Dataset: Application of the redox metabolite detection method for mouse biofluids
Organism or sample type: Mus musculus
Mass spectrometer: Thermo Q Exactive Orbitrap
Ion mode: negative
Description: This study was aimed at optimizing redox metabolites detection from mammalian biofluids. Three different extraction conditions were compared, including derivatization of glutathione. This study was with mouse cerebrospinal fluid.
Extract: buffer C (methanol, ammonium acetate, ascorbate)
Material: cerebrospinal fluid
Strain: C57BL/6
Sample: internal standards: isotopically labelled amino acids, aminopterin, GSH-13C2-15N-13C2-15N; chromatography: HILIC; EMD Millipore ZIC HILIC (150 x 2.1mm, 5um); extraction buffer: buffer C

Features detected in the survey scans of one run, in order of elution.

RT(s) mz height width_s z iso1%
637 134.047 4.1e4 20 - -
637 134.018 3.6e4 11 - -
637 174.013 2.8e4 26 - -
637 293.099 2.6e4 24 - -
637 142.981 2.6e4 13 - -
637 97.029 2.4e4 24 - -
637 241.047 2.3e4 13 - -
637 259.022 2.1e4 7 - -
637 309.047 2.0e4 11 - -
637 389.020 2.0e4 18 - -
639 243.062 1.8e5 14 - -
639 295.055 6.4e4 12 - -
639 137.024 3.2e4 31 - -
639 255.062 2.9e4 19 - -
639 356.943 2.0e4 9 - -
639 250.948 1.9e4 15 - -
641 391.033 1.4e5 7 - -
641 290.971 3.3e4 8 - -
642 407.028 1.7e5 11 - -
642 393.012 1.6e5 12 1 15
642 425.039 8.7e4 4 - -
642 206.989 8.2e4 13 - -
642 274.076 7.9e4 13 - -
642 349.022 4.8e4 4 - -
642 392.016 4.5e4 14 - -
642 333.059 3.8e4 14 - -
642 421.024 3.4e4 11 - -
642 284.954 3.2e4 12 - -
642 116.960 3.2e4 28 - -
642 178.095 3.1e4 37 - -
642 92.025 2.8e4 15 - -
642 116.080 2.8e4 39 - -
642 98.967 2.6e4 13 - -
642 263.052 2.4e4 9 - -
642 198.990 2.3e4 31 - -
642 348.956 2.0e4 10 - -
643 346.061 5.9e4 15 - -
643 250.978 2.5e4 10 - -
644 262.972 6.1e4 46 - -
644 553.079 5.6e4 8 - -
644 575.064 5.6e4 9 - -
644 326.974 4.5e4 11 - -
644 93.019 4.0e4 20 - -
644 94.993 3.9e4 46 - -
644 597.045 3.9e4 10 - -
644 266.088 2.7e4 14 - -
644 130.051 2.5e4 18 - -
644 407.008 2.4e4 10 - -
644 268.976 2.4e4 8 - -
645 474.963 9.6e4 26 1 19
646 310.988 1.7e5 37 - -
646 388.966 4.5e4 12 - -
646 338.073 3.7e4 42 - -
646 556.979 3.6e4 6 - -
646 135.019 3.1e4 11 - -
646 149.061 2.9e4 28 - -
646 108.046 2.7e4 13 - -
646 234.158 2.6e4 20 - -
646 211.134 2.6e4 22 - -
646 118.023 2.1e4 28 - -
646 105.056 2.1e4 24 - -
648 115.040 1.4e5 456 - -
648 480.983 1.4e5 45 - -
648 704.975 9.1e4 26 - -
648 439.023 8.3e4 21 - -
648 228.984 7.6e4 44 - -
648 244.962 7.1e4 39 - -
648 122.025 5.4e4 86 - -
648 416.040 4.9e4 23 - -
648 135.040 4.4e4 9 - -
648 478.974 4.0e4 10 - -
648 474.977 3.7e4 13 - -
648 726.957 2.7e4 9 - -
648 328.938 2.6e4 20 - -
648 265.164 2.3e4 10 - -
648 223.076 2.2e4 8 - -
650 96.977 1.1e5 28 - -
650 135.038 1.1e5 22 - -
650 161.046 7.9e4 28 - -
650 207.023 6.8e4 22 - -
650 309.992 5.4e4 31 - -
650 230.000 5.3e4 11 - -
650 185.118 4.1e4 130 - -
650 446.106 3.0e4 17 - -
650 212.002 2.7e4 39 - -
650 74.001 1.9e4 9 - -
652 151.040 1.5e5 82 - -
652 390.037 1.5e5 7 - -
652 379.033 1.4e5 4 - -
652 332.063 1.2e5 16 - -
652 460.004 1.1e5 25 1 36
652 534.969 7.2e4 13 - -
652 710.989 5.7e4 28 - -
652 445.004 5.4e4 19 - -
652 279.053 4.9e4 19 - -
652 307.048 4.6e4 20 - -
652 220.147 4.3e4 9 - -
652 406.032 4.2e4 20 - -
652 105.758 3.9e4 15 - -
652 438.008 3.6e4 14 - -
